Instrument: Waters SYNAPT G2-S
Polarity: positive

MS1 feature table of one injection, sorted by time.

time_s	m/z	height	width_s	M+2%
70	173.092	1.7e3	25	-
118	217.122	2.7e3	61	-
120	138.975	1.8e3	109	-
137	214.935	3.4e3	137	-
142	130.018	2.1e3	113	-
148	104.017	2.9e3	124	-
150	102.021	6.3e3	154	-
153	158.015	2.0e3	109	-
155	125.996	1.8e3	94	-
157	116.985	3.0e3	133	-
163	166.972	2.1e3	131	-
198	180.005	2.2e3	106	-
362	261.152	3.1e3	10	-
362	239.168	2.5e3	7	-
369	217.122	4.9e3	15	-
374	465.244	1.8e3	15	-
383	157.096	2.5e3	29	-
393	261.150	2.3e3	9	-
404	283.197	4.7e3	11	-
404	305.181	3.8e3	11	-
404	105.041	2.6e3	7	-
410	158.109	7.3e3	24	-
414	357.240	2.3e3	13	-
414	379.224	2.1e3	13	-
423	327.226	7.9e3	19	-
423	213.126	2.9e3	40	-
425	327.228	1.2e4	15	-
425	349.211	4.4e3	9	-
425	344.256	3.3e3	9	-
425	365.187	2.4e3	7	-
425	199.142	1.7e3	27	-
428	401.270	4.8e3	9	-
428	423.254	2.6e3	11	-
428	418.298	1.9e3	9	-
434	257.120	2.7e3	15	-
434	181.130	2.5e3	19	-
436	445.300	7.1e3	7	-
436	118.036	2.3e3	19	-
436	483.258	2.0e3	9	-
436	217.124	1.7e3	25	-
438	215.143	2.0e4	23	-
438	371.257	1.3e4	7	-
438	388.285	8.6e3	7	-
438	409.215	2.9e3	13	-
438	277.118	2.0e3	19	-
444	506.358	1.1e4	8	-
444	511.314	4.5e3	8	-
446	489.330	6.2e3	8	-
448	432.315	1.4e4	6	-
448	415.288	8.1e3	8	-
448	437.271	3.1e3	6	-
450	533.360	4.4e3	7	-
450	555.343	3.7e3	7	-
455	476.345	1.4e4	9	-
455	459.317	5.1e3	9	-
455	497.276	2.4e3	9	-
455	481.300	1.8e3	11	-
459	520.374	2.3e4	6	-
459	503.347	4.9e3	6	-
459	525.331	4.3e3	6	-
465	564.405	1.4e4	8	-
465	569.361	4.0e3	12	-
469	608.435	7.1e3	8	-
469	366.169	3.0e3	19	-
471	986.429	4.2e3	21	-
471	902.400	2.5e3	21	-
471	731.331	2.0e3	19	-
473	358.142	2.1e3	17	-
475	944.414	9.0e3	19	13
482	182.205	4.7e5	6	-
482	100.119	8.1e3	6	-
482	83.092	2.8e3	8	-
486	271.174	1.1e4	12	-
488	273.189	7.9e4	10	-
488	289.165	6.8e3	10	-
488	251.206	4.0e3	12	-
488	199.112	1.7e3	24	-
491	217.124	2.6e4	16	-
491	173.094	1.8e4	16	-
491	155.083	8.1e3	18	-
491	111.053	4.1e3	16	-
491	158.202	2.3e3	12	-
496	229.159	3.5e4	14	-
496	245.135	2.3e3	12	-
500	109.030	2.1e3	44	-
502	171.133	7.4e3	23	-
504	236.187	2.1e5	21	4
504	104.079	4.3e4	19	-
504	258.170	1.0e4	20	-
504	243.051	4.3e3	12	-
504	218.175	2.0e3	16	-
504	159.096	1.8e3	25	-
510	185.130	4.8e3	12	-
512	257.156	1.8e4	8	-
512	273.132	2.1e3	17	-
514	198.078	8.8e3	80	-
514	154.995	7.3e3	31	-
514	281.074	6.6e3	89	-
514	169.012	5.0e3	27	-
514	329.023	4.2e3	25	-
514	163.052	3.6e3	10	-
514	138.999	3.3e3	27	-
514	297.083	3.2e3	25	-
514	127.042	2.9e3	134	-
514	212.987	2.7e3	37	-
514	156.038	2.2e3	86	-
514	136.983	1.9e3	33	-
516	331.236	3.3e4	10	-
516	462.305	1.3e4	8	-
516	347.211	4.9e3	10	-
516	177.141	4.6e3	10	-
516	309.252	3.5e3	8	-
516	315.079	2.5e3	29	-
516	227.004	1.8e3	21	-
519	480.317	2.8e4	8	-
519	255.140	4.1e3	14	-
519	257.086	3.6e3	39	-
519	416.241	1.8e3	14	-
521	254.017	3.8e3	20	-
523	329.220	6.6e3	8	-
523	219.099	2.7e3	89	-
523	208.083	1.8e3	39	-
525	233.097	2.5e4	12	-
525	149.071	2.1e4	12	-
525	105.042	5.2e3	6	-
525	161.109	4.3e3	12	-
525	595.278	2.8e3	63	-
525	239.139	1.9e3	39	-
525	171.163	1.9e3	16	-
527	235.065	9.3e3	111	-
527	216.090	4.0e3	82	-
527	78.011	3.3e3	60	-
527	139.058	2.1e3	25	-
529	91.028	8.3e3	52	-
529	227.054	2.5e3	12	-
529	215.127	2.0e3	10	-
529	271.173	1.8e3	23	-
529	211.080	1.7e3	12	-
529	192.099	1.7e3	37	-
533	193.119	2.6e3	70	-
533	377.210	2.2e3	37	-
535	77.011	4.5e4	64	-
535	119.095	6.5e3	56	-
537	233.008	9.5e3	8	-
537	207.084	9.5e3	83	-
537	235.005	5.6e3	8	-
537	171.010	2.4e3	8	-
537	211.008	2.0e3	45	-
537	137.975	1.8e3	17	-
539	179.103	1.0e4	70	-
539	241.109	5.7e3	50	-
539	419.179	3.6e3	64	-
539	147.032	3.5e3	74	-
539	155.013	3.3e3	52	-
539	132.058	2.6e3	50	-
539	315.148	2.6e3	49	-
541	340.189	1.3e4	50	-
541	341.187	4.7e3	45	-
541	138.019	2.7e3	37	-
541	145.058	2.3e3	39	-
541	121.023	1.9e3	41	-
543	236.074	9.7e3	37	-
543	389.282	8.2e3	10	-
543	91.061	2.9e3	60	-
543	209.061	1.9e3	33	-
543	292.045	1.7e3	37	-
543	341.166	1.7e3	50	-
543	139.016	1.7e3	59	-
546	153.015	4.6e4	48	-
546	315.203	3.7e4	10	-
546	331.178	7.3e3	10	-
546	168.033	4.5e3	50	-
546	386.198	4.0e3	35	-
546	253.038	3.5e3	37	-
546	136.003	2.3e3	58	-
546	295.103	2.2e3	46	-
546	329.184	1.8e3	12	-
549	357.199	3.5e5	50	10
549	195.045	3.7e4	48	7
549	237.095	2.6e4	48	8
549	375.211	1.5e4	48	-
549	446.139	6.6e3	58	-
549	154.016	5.1e3	50	-
549	255.086	4.8e3	52	-
549	197.060	4.8e3	48	-
549	159.075	4.4e3	52	-
549	121.056	3.5e3	41	-
549	270.125	2.4e3	46	-
549	389.227	2.2e3	50	-
549	309.030	2.0e3	55	-
551	137.019	2.1e4	41	-
551	255.107	1.8e4	50	10
551	179.048	1.6e4	46	33
551	161.091	1.1e4	52	-
551	137.069	7.7e3	33	-
551	221.099	4.2e3	39	-
551	319.032	3.1e3	41	-
551	169.029	3.0e3	31	-
551	239.142	2.3e3	27	-
551	238.145	1.9e3	41	-
551	79.008	1.9e3	66	-
551	469.131	1.7e3	29	-
553	137.052	4.2e5	41	3
553	239.111	7.1e4	50	-
553	178.082	5.9e4	41	5
553	339.187	4.4e4	48	-
553	371.216	4.2e4	46	11
553	167.032	3.6e4	50	-
553	118.041	2.2e4	70	-
553	135.003	2.1e4	39	-
553	151.069	1.5e4	52	7
553	251.112	1.4e4	41	10
553	385.196	1.1e4	48	-
553	213.057	7.9e3	52	-
553	269.124	7.6e3	50	-
553	151.036	5.5e3	46	-
553	253.128	4.8e3	46	-
553	119.007	4.6e3	41	-
553	119.041	4.0e3	41	-
553	189.977	4.0e3	25	-
553	177.087	3.8e3	52	-
553	220.078	3.3e3	45	-
553	249.043	3.0e3	33	-
553	227.073	2.8e3	25	-
553	381.007	2.5e3	37	-
553	181.013	2.4e3	43	-
553	153.048	2.0e3	37	-
553	180.107	1.8e3	10	-
555	251.039	5.6e4	31	-
555	292.068	8.2e3	35	-
555	327.043	4.7e3	41	-
555	447.142	3.3e3	46	-
555	396.980	3.1e3	23	50
555	149.020	3.0e3	37	-
555	297.136	2.9e3	31	-
555	202.121	2.2e3	35	-
555	428.127	2.2e3	47	-
555	328.045	1.8e3	27	-
557	313.187	7.6e3	7	-
562	113.972	1.6e4	75	-
562	141.994	1.8e3	151	-
564	412.318	8.2e3	8	-
566	206.990	4.0e3	7	-
566	236.183	1.9e3	19	-
568	270.985	1.9e4	7	-
568	268.988	1.9e4	7	-
568	97.976	9.0e3	69	-
568	96.968	5.7e3	83	-
568	144.993	5.1e3	15	-
568	72.942	3.1e3	83	-
568	137.998	3.1e3	93	-
568	337.262	2.4e3	79	-
568	415.266	1.7e3	9	-
572	141.970	6.9e3	69	-
572	299.135	2.9e3	9	-
572	352.279	2.3e3	23	-
576	373.249	3.8e3	8	-
578	343.257	1.8e3	56	-
580	213.163	2.4e4	9	-
580	103.964	3.6e3	136	-
582	163.088	1.0e4	11	-
582	105.042	6.9e3	11	-
582	499.348	5.7e3	7	-
582	521.360	4.2e3	11	-
582	105.078	2.5e3	9	-
582	118.074	2.1e3	15	-
585	261.131	4.4e4	11	-
585	277.106	2.9e3	11	-
587	308.232	2.9e3	38	-
587	246.882	2.6e3	55	-
587	351.222	2.5e3	52	-
589	243.178	3.4e3	8	-
589	335.246	3.4e3	83	-
589	283.175	3.1e3	13	-
589	229.160	1.8e3	13	-
591	500.420	3.1e3	10	-
591	228.214	2.8e3	11	-
593	250.198	8.0e3	11	-
593	175.162	2.7e3	11	-
593	193.174	2.1e3	13	-
593	211.186	1.7e3	13	-
595	192.154	9.3e3	9	-
595	277.238	2.2e3	130	-
595	105.962	2.2e3	75	-
595	309.230	1.8e3	63	-
595	291.218	1.8e3	87	-
599	381.282	4.9e4	7	9
599	240.252	3.4e4	9	-
599	365.307	2.7e4	7	-
599	365.201	4.0e3	7	-
599	181.137	3.2e3	9	-
599	259.115	2.0e3	11	-
599	279.116	1.9e3	13	-
601	288.277	6.2e3	6	-
607	158.166	2.7e4	9	-
607	288.313	2.0e4	9	-
607	214.270	1.2e4	9	-
607	249.205	9.8e3	9	-
607	230.266	6.6e3	7	-
607	267.217	2.6e3	16	-
607	289.201	2.3e3	9	-
607	381.209	1.8e3	11	-
609	244.283	1.6e4	9	-
609	228.287	7.0e3	7	-
609	325.238	6.0e3	9	-
609	304.308	3.5e3	7	-
609	365.234	2.6e3	11	-
609	225.167	1.7e3	16	-
612	172.183	8.6e3	7	-
612	558.466	4.9e3	11	-
614	271.210	7.5e3	9	-
614	163.161	2.1e3	37	-
616	191.159	2.5e3	12	-
616	278.176	2.1e3	56	-
616	237.167	2.0e3	8	-
616	219.155	2.0e3	12	-
616	333.231	1.7e3	147	-
618	171.151	5.9e3	15	-
618	293.234	3.5e3	116	-
618	255.177	2.6e3	14	-
620	373.216	5.7e3	10	-
624	240.088	2.4e3	8	-
624	348.321	2.0e3	77	-
626	149.035	3.4e4	6	-
626	245.098	9.8e3	6	-
626	121.038	3.2e3	8	-
626	209.170	2.4e3	19	-
626	163.052	2.1e3	10	-
628	172.183	4.8e3	12	-
630	171.151	5.6e3	8	-
630	785.342	5.2e3	6	-
630	299.207	2.9e3	18	-
630	254.017	2.8e3	50	-
630	769.365	1.7e3	8	-
632	350.283	1.7e5	33	9
632	251.020	1.8e4	10	-
632	175.006	1.6e4	10	-
632	98.992	1.3e4	10	-
632	253.017	1.2e4	10	-
632	329.032	1.0e4	10	-
632	218.174	6.5e3	35	-
632	171.133	5.9e3	31	-
632	177.003	4.7e3	8	-
632	269.196	2.2e3	12	-
632	255.016	1.7e3	10	-
634	616.513	6.8e3	10	-
634	315.079	3.7e3	91	-
634	327.041	1.9e3	16	-
634	149.144	1.7e3	123	-
637	601.423	7.8e3	12	-
637	623.438	7.3e3	10	-
637	645.453	7.0e3	12	-
637	667.466	4.9e3	12	-
637	475.179	2.1e3	46	-
639	557.393	1.9e4	10	-
639	579.408	1.1e4	12	-
639	548.878	3.5e3	10	-
639	251.221	3.1e3	110	-
639	327.205	2.1e3	6	-
639	227.004	1.9e3	72	-
641	535.378	1.6e4	12	-
641	513.363	1.2e4	8	-
641	214.143	1.1e4	8	-
641	526.865	4.4e3	12	-
641	491.349	4.0e3	8	-
641	504.850	3.6e3	6	-
641	215.146	3.0e3	10	-
643	304.325	2.3e4	6	-
643	374.357	6.0e3	8	-
643	372.342	5.6e3	10	-
643	316.347	4.0e3	8	-
643	832.575	2.6e3	8	-
643	105.078	1.9e3	17	-
643	876.605	1.9e3	8	-
645	268.285	1.6e4	8	-
645	393.340	1.1e4	8	-
645	410.320	6.1e3	12	-
645	258.300	4.0e3	8	-
645	329.257	3.6e3	10	-
645	744.516	2.8e3	12	-
645	411.315	2.5e3	8	-
645	235.187	2.0e3	84	-
647	272.317	3.9e3	8	-
651	209.207	5.1e3	19	-
653	213.202	3.6e3	10	-
653	377.197	2.2e3	8	-
653	207.084	2.1e3	81	-
655	429.134	5.9e3	132	-
655	674.558	5.6e3	12	-
655	254.105	3.6e3	8	-
655	337.241	2.8e3	107	-
655	266.306	2.3e3	52	-
655	256.108	2.1e3	15	-
655	239.181	2.0e3	16	-
657	285.226	7.9e3	7	-
657	321.266	4.3e3	107	-
657	198.201	3.5e3	7	-
657	151.108	2.6e3	10	-
659	307.273	4.5e3	12	-
659	337.262	2.9e3	21	-
